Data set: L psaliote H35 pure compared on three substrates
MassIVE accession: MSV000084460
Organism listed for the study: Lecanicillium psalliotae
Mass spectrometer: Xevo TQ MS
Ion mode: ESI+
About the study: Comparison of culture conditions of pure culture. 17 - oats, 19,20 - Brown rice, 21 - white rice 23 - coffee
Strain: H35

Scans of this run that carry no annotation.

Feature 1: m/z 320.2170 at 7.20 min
strong (>30%): 191.1080 213.8947 248.9842 281.0588
medium (5-30%): 130.1561 149.0635 156.8836 200.8707 223.9871 236.8316 241.8864 241.9006 241.9420 261.1235 264.1965 267.0080 279.0921 281.0386 282.2117 291.1614 303.1331
weak (<5%): 265.0239

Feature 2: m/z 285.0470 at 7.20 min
strong (>30%): 205.9844 217.8887 241.2348
medium (5-30%): 174.9920 200.8934 206.0401

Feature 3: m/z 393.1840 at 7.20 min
strong (>30%): 113.0625 147.0668 155.0803 174.9704 177.0267 181.9899 193.1494 249.1388 255.0518 266.1729 267.9815 293.2002 309.9030 312.1550 351.2791 351.3136 352.1330 355.1715

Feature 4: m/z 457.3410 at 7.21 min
strong (>30%): 157.1173 347.1750 362.1854 411.1381 415.0400

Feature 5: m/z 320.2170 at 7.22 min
strong (>30%): 200.8630 281.0497
medium (5-30%): 115.9684 130.1595 157.8907 191.1096 213.8870 213.8973 241.8932 248.1402 258.8372 278.1708 279.0911 282.0497 282.2325 282.2738 283.0473 283.2221 293.1398 303.1439 305.1747 305.2415

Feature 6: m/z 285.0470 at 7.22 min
strong (>30%): 142.1215 144.0868 155.0667 179.1421 203.8510 204.0943 215.1145 216.8894 216.9016 234.9733 240.1366 243.2782 243.8859 246.2187 262.8499 273.1025 278.9601

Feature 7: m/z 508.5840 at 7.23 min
strong (>30%): 508.5789
weak (<5%): 79.0603 89.0618 121.1066 133.0832 177.1208 271.1002 283.1758 363.2263 376.8192 385.1031 402.9984 425.2513 426.1143 426.1424 450.1907 465.1682 465.2162 471.3343 471.4411 480.2653 491.0782

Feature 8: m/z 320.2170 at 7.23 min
strong (>30%): 200.8590 213.8969 218.8775 241.8891 275.1902 280.0833 281.0606 282.0560 283.0511
medium (5-30%): 156.8867 213.8837 265.1388 279.0840 281.1302 281.1555 282.2164 282.2337 282.2802 283.0386 284.1376

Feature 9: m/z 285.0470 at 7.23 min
strong (>30%): 201.0248 229.1070 266.1554
medium (5-30%): 98.9574 124.0857 127.0718 145.9870 154.9428 162.1202 203.8553 245.1105 245.8779 255.0686 255.0919

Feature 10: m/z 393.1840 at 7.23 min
strong (>30%): 111.0440 115.0900 115.9665 163.0860 259.9610 266.1651 311.0584
medium (5-30%): 155.0675 187.0224 237.1500 267.0067 289.1328 311.8617 355.0180 355.0943 359.0250 374.2337

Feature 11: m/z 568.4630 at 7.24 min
strong (>30%): 89.0585 133.0851 327.1949
medium (5-30%): 73.0302 83.8741 84.9020 145.0901 178.1178 192.0044 221.1483 239.1513 245.1084 289.1227 309.8330 320.8625 355.1957 371.2393 401.2663 443.0699 444.7975 459.4148 552.5422

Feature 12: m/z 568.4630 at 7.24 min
strong (>30%): 177.1103 221.1411 231.0785 249.1026 265.1634 327.2021 538.6177
medium (5-30%): 89.0571 155.0612 155.0730 204.1498 241.1508 248.9372 249.1380 266.2797 289.1327 367.2644 371.2313 372.3496 372.3967 389.3072 566.3051

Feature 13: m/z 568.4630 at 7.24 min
strong (>30%): 89.0623 133.0868 177.1066 289.1276 296.2635 371.2263 464.9765
medium (5-30%): 73.0340 117.0938 127.0769 173.0858 195.1292 205.0788 309.1815 327.2126 328.2001 331.2645 379.2069 390.2331 409.1440 431.2755 491.5433

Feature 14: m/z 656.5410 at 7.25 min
strong (>30%): 89.0597 133.0851 282.6952 359.3058 371.2266 377.3042 377.3230 379.0412 395.3248 437.2284 443.2721 532.0742 546.4824 576.0734 640.4769 640.5931
medium (5-30%): 232.0280 346.6615 411.3039 459.2791 567.9020 578.0914

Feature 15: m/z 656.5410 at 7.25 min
strong (>30%): 133.0853 286.0360 326.9625 377.3084 395.3114 416.0209 549.9470 619.4503
medium (5-30%): 89.0607 133.0942 207.0316 238.2491 359.3086 395.3286 431.8551 459.2861 543.3809 560.2690 577.2017 588.0295 612.3037 627.3518

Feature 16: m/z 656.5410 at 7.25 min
strong (>30%): 108.9587 133.0755 133.0890 309.1950 373.2868 377.3191 459.2741 656.5401
medium (5-30%): 123.0788 129.0501 178.1194 372.3834 373.2704 393.1182 395.1725 395.3150 443.2450 459.2932 541.5216 594.4802 608.7454 636.7678

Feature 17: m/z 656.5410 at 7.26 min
strong (>30%): 89.0590 133.0883 153.1683 283.2748 377.3153 395.3379 418.0396 439.0907 556.9800 654.6117 656.5368
medium (5-30%): 133.0761 147.0726 177.1059 271.0539 359.3046 415.2459 415.3539 459.2821 495.4366 594.5875 613.3920

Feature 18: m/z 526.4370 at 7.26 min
strong (>30%): 327.2027 489.0753 495.0399
medium (5-30%): 87.0478 89.0578 133.0842 134.0855 162.1368 177.1176 195.1178 203.1800 265.0692 286.0935 301.0605 314.8060 425.1926 469.3603 483.1881 484.1962 507.5683 524.5797 524.5976

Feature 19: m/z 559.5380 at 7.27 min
strong (>30%): 127.0894 135.0792 221.0864 221.2310 255.2250 303.1429 457.2197 474.9929
medium (5-30%): 223.1321 281.1103 507.4204 531.4438

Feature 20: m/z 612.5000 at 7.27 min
strong (>30%): 73.0523 89.0598 133.0846 133.0941 267.9936 355.0762 356.0602 357.0728 358.0748 371.2341
medium (5-30%): 73.0307 269.0132 281.0499 283.0503 359.0549 394.2247 415.2462 417.0403 563.1547 595.5708 596.5719 600.5020

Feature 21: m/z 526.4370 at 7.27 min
strong (>30%): 89.0570 102.1298 133.0878 239.1549 296.0695
medium (5-30%): 175.0984 177.1097 255.2335 283.8011 350.2494 411.1598 435.3137 448.2834 483.1635 483.1850 487.0949 487.3933 493.0390 510.4112 524.5652 524.5909 524.6124

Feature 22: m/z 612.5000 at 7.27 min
strong (>30%): 89.0605 131.0700 133.0873 177.1141 283.2538 355.2683 357.0726 358.0681 373.2353 597.5389
medium (5-30%): 221.0822 222.0821 268.0074 268.9954 355.0672 415.2595 490.0578 497.7142 545.1773 554.2902 577.3310 597.4562

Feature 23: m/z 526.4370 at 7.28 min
strong (>30%): 102.1306 133.0877 188.0675 327.1992
medium (5-30%): 89.0630 134.0842 134.0967 155.1423 175.1052 177.1138 206.0980 223.1433 265.0726 327.2149 402.1324 402.8024 457.1409 487.0218 497.3445 508.2492 511.1895

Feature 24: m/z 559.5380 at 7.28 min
strong (>30%): 69.0384 81.0718 89.0607 90.0644 155.0770 269.2419 351.2187 411.1675 411.1916 431.1887 437.0995 439.8098 447.7517 457.2856 515.3812 517.4625 521.2949 522.5831 540.5009

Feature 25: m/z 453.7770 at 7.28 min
strong (>30%): 133.0850 173.0822 236.0382 247.1068 248.0112 309.2844 326.9650 371.1687 372.1674 409.1465
medium (5-30%): 128.1438 184.8851 193.0519 239.1557 285.0833 311.1002 332.8128 407.2070 413.2375 422.7593 441.2022 452.2162

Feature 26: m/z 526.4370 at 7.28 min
strong (>30%): 89.0605 102.1304 177.1108 187.0982 297.0477 327.2001
medium (5-30%): 109.1072 119.0719 141.9998 157.1434 209.0023 247.0227 284.1799 302.1003 385.1569 402.7964 424.1722 425.1409 447.2885 497.0440 509.3783 526.4363

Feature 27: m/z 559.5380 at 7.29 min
strong (>30%): 100.0799 221.2282 227.1910 246.1122 281.1004 316.8284 345.1763 450.6962 463.8328 515.2078 516.3820 541.4276
medium (5-30%): 299.2542 407.2152 488.4093 513.4419

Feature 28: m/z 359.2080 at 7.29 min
strong (>30%): 69.9050 104.0795 116.0502 149.8515 211.9659 245.7216 278.7850 279.9642 294.0410 317.1653 319.2195 343.2811
medium (5-30%): 51.0312 106.9247 133.9315 203.8736 248.1687 320.1960 320.3217

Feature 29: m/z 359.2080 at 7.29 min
strong (>30%): 72.0766 160.9859 217.8613 235.8490 269.1902 271.0943 289.0833 289.1255 291.0436 301.0845 305.1679 313.0193 317.1165 321.2277 342.3321

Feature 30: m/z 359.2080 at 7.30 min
strong (>30%): 116.0531 130.9607 149.0571 152.0081 180.9739 235.8571 237.8536 239.0916 268.2995 285.1259 289.2499 293.0294 312.1123 319.0382 321.2129 330.1004

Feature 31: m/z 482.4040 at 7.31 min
strong (>30%): 89.0577 133.0852 187.0085 270.1537 277.1881
medium (5-30%): 84.0349 175.0746 179.1511 212.1310 234.8703 283.1689 375.2862 375.3506 377.0453 451.1776 479.4836

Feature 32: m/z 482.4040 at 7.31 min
strong (>30%): 133.0869 177.1113 239.1505 283.1782 284.1700 349.0018 464.6711 464.7279
medium (5-30%): 89.0579 150.1306 186.0216 195.1263 245.1812 265.1642 282.0871 312.8029 370.8524 403.8538 422.2699 441.2704 441.3066 446.1750

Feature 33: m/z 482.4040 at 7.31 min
strong (>30%): 133.0877
medium (5-30%): 89.0626 147.0675 177.1052 216.0824 222.0540 283.1743 284.1698 301.9907 320.2329 325.0257 358.7013 377.0027 379.0406 442.4531 445.2857 482.4001

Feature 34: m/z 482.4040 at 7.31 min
strong (>30%): 89.0601 133.0881 177.1076 239.1573 283.1729 394.3036
medium (5-30%): 89.0501 90.0607 134.0933 157.9841 195.1263 237.9878 284.1859 309.0847 311.1067 317.7968 385.2734 399.1020 403.9612 441.0695 441.3716 480.5537

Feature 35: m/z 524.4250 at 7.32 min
strong (>30%): 89.0599 133.0834 177.1135 283.1754 286.3229 327.2045 398.2072 522.5992
medium (5-30%): 57.0857 149.0887 239.1387 251.1242 257.0841 269.2711 282.2794 383.3044 419.1626 442.2609 443.8045 491.3707 507.2572 509.3901

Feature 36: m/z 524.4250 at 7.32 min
strong (>30%): 89.0590 133.0908 177.1138 283.1882 522.5944
medium (5-30%): 71.0876 73.0301 74.9438 117.0825 126.1293 133.0797 134.0918 226.2063 271.2742 283.1691 284.1808 296.2935 327.1943 328.1992 369.8075 403.7912 494.1903

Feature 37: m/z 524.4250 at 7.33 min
strong (>30%): 133.0852 522.5948
medium (5-30%): 85.1032 89.0598 152.0059 177.1102 239.1539 245.0946 269.2508 283.1785 327.2085 354.1657 354.8949 355.2500 373.1717 483.3483 494.8581 509.1058 522.6580
weak (<5%): 205.1053 368.0381 483.4053

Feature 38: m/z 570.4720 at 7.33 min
strong (>30%): 64.0541 89.0625 96.0970 553.4293
medium (5-30%): 52.0394 55.0469 77.0305 89.0528 133.0925 177.1115 221.1468 292.7435 332.2229 336.9956 358.3763 371.2032 446.0942 485.2844 492.2093 536.2761 548.7646 553.5063

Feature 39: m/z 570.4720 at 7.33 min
strong (>30%): 89.0590 133.0866 249.8285 275.1874 283.1782 287.1541 371.2237 373.1424 384.3736 388.2129 436.3352 471.1744 563.4133
medium (5-30%): 73.0240 207.0228 311.2761 339.0993 404.8138 450.7170 469.1711 527.1856 531.4734

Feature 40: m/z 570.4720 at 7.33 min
strong (>30%): 133.0894 142.1572 177.1117
medium (5-30%): 90.0669 141.0905 193.0207 283.2682 311.1979 338.3125 341.1925 341.2826 358.2689 373.1968 383.2426 399.1655 423.3107 428.3318 489.4203 523.1792 530.5253 551.3997 551.4867

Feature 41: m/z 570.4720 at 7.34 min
strong (>30%): 133.0866 173.0833 241.1589 261.1311 263.0274 371.2184 501.1893 554.5646
medium (5-30%): 73.0665 86.9378 105.9552 177.1163 273.1671 345.1276 383.3102 464.9473 472.1654 527.2139 528.4760 530.3804 535.9621

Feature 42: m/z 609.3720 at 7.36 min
strong (>30%): 266.9996 281.0528 309.2773 355.0628 356.0727
medium (5-30%): 155.0669 193.0506 221.0845 221.0947 268.0008 282.0598 298.1946 328.3340 355.0822 355.8256 356.0573 356.0879 357.0683 400.9817 570.4453 591.3701 594.4608

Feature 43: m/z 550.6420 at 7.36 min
strong (>30%): 268.2957 289.1302 305.0707 311.1039 327.4079 355.2600 453.2399 494.2889 508.5670 509.5717 511.0732 513.5029 522.4380 532.4400 534.9698 534.9901 537.9793 548.5802

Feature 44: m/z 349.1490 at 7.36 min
strong (>30%): 111.0431 225.9803 238.1549 293.2834 305.1234 307.1894 309.2870 310.1321 311.1482 331.1482 332.1842 333.1426 333.2809

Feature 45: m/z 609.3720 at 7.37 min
strong (>30%): 309.2777 355.0697 356.0646
medium (5-30%): 73.0285 81.0732 147.0695 221.0820 221.0943 221.9607 266.9981 281.0423 281.0579 326.3108 345.3199 354.3608 357.0566 400.9872 416.0314 418.0276 521.2637 570.4390 580.5596

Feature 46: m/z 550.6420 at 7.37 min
strong (>30%): 81.0753 133.0918 149.0263 173.0858 177.1063 215.1254 268.2960 304.8890 326.9652 327.2057 368.4231 393.2567 439.1986 461.1458 511.5023 513.1516 525.4860 548.0533
medium (5-30%): 240.0448 296.1564 296.3367 514.4169

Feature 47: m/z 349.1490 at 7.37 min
strong (>30%): 181.0206 244.0466 268.0553 268.0718 303.2540 305.1571 305.6962 307.2182 308.0534 309.1001 312.3296 321.3372 329.2705 332.1168 333.2111

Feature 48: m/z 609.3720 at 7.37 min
strong (>30%): 221.0846 309.2770 355.0716
medium (5-30%): 73.0481 120.0962 133.0845 145.0872 189.0799 266.9936 281.0532 297.2744 309.2947 326.2987 355.1588 356.0763 373.3536 400.9747 416.2036 429.1220 527.1026 552.3535 568.4278

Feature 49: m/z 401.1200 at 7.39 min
strong (>30%): 59.9359 210.0041 283.2599
medium (5-30%): 65.0784 84.9635 87.0844 89.0578 143.8766 179.0972 252.9794 270.9674 281.9881 287.0739 318.7912 347.8938 355.1239 362.8488 389.3436

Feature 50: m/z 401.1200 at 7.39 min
strong (>30%): 89.0555 127.1122 241.9251 260.0597 283.2686 360.9828 363.2401 399.2991
medium (5-30%): 87.0478 247.2076 277.7925 362.3012 382.4031

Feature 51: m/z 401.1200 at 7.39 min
strong (>30%): 283.2662 334.2310 397.2509
medium (5-30%): 273.1371 275.8493 284.1011 344.0202 347.1679 348.1781 357.1428 359.1278

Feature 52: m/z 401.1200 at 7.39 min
strong (>30%): 283.2616 362.2958 386.3220
medium (5-30%): 101.9287 103.0431 133.0842 149.0905 177.0056 193.1684 215.0236 269.0711 271.1746 303.2377 325.9864 359.2477 369.2194 383.2658 399.3029

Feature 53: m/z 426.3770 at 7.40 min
strong (>30%): 138.1287 166.1243 408.3815
medium (5-30%): 81.0711 93.0682 111.0511 121.0991 139.1324 167.1279 242.2823 242.2959 243.2873 385.1425 390.1619 409.3899 410.3306
weak (<5%): 95.0444 96.0820 303.7870 379.2281 380.3777 409.4489

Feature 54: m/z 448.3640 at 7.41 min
strong (>30%): 74.1001 89.0578 133.0878 147.0609 198.8915 210.0847 237.1085 239.1437 243.0922 251.1314 255.0804 258.8598 271.1147 289.1265 319.1813 342.0539 349.3773 354.9159 373.2667 432.1396

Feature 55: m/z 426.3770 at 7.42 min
strong (>30%): 138.1272 166.1193 242.2878 408.3858
medium (5-30%): 79.0562 82.0693 85.1038 93.0718 121.1004 153.0851 167.1275 205.1833 240.2660 241.2751 243.2931 276.7719 328.3291 345.1246 380.3824 409.3864 410.3878
weak (<5%): 239.1802

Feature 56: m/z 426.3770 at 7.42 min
strong (>30%): 138.1248 166.1213 408.3884 409.3713
medium (5-30%): 93.0730 96.0871 130.0734 167.1214 167.1312 229.1464 242.2867 267.0049 334.2490 343.8038 355.1285 355.1414 360.9458 365.1100 381.4100 408.4208 409.3924 409.4101

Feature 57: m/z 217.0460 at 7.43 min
strong (>30%): 133.9305 205.0994
medium (5-30%): 92.9017 113.0612 133.0167 133.9407 135.9238 135.9359 136.9257 141.0101 147.0733 173.1065 174.0981 177.1481 192.1724 201.0522

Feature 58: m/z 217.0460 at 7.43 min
strong (>30%): 77.0397 94.8984 95.0808 133.9347 135.9234
medium (5-30%): 137.9258 138.9181 148.1100 164.1131 176.0529 206.0969

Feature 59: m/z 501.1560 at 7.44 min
strong (>30%): 56.9692 56.9875 67.0144 187.9186 223.1837 236.9076 264.9192 277.1937 292.9641 326.9607 362.7957 385.4684 409.3345 486.4263
medium (5-30%): 83.0828 445.4429 462.9382 481.0926

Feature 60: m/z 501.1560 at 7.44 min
strong (>30%): 193.1323 207.0686 281.0543 300.1308 301.8170 485.4369
medium (5-30%): 117.0556 155.1597 158.9966 177.1095 207.8636 274.2588 332.0135 332.8184 333.7280 343.1239 373.1375 420.8484 424.2455 443.2384 484.3379 487.3588
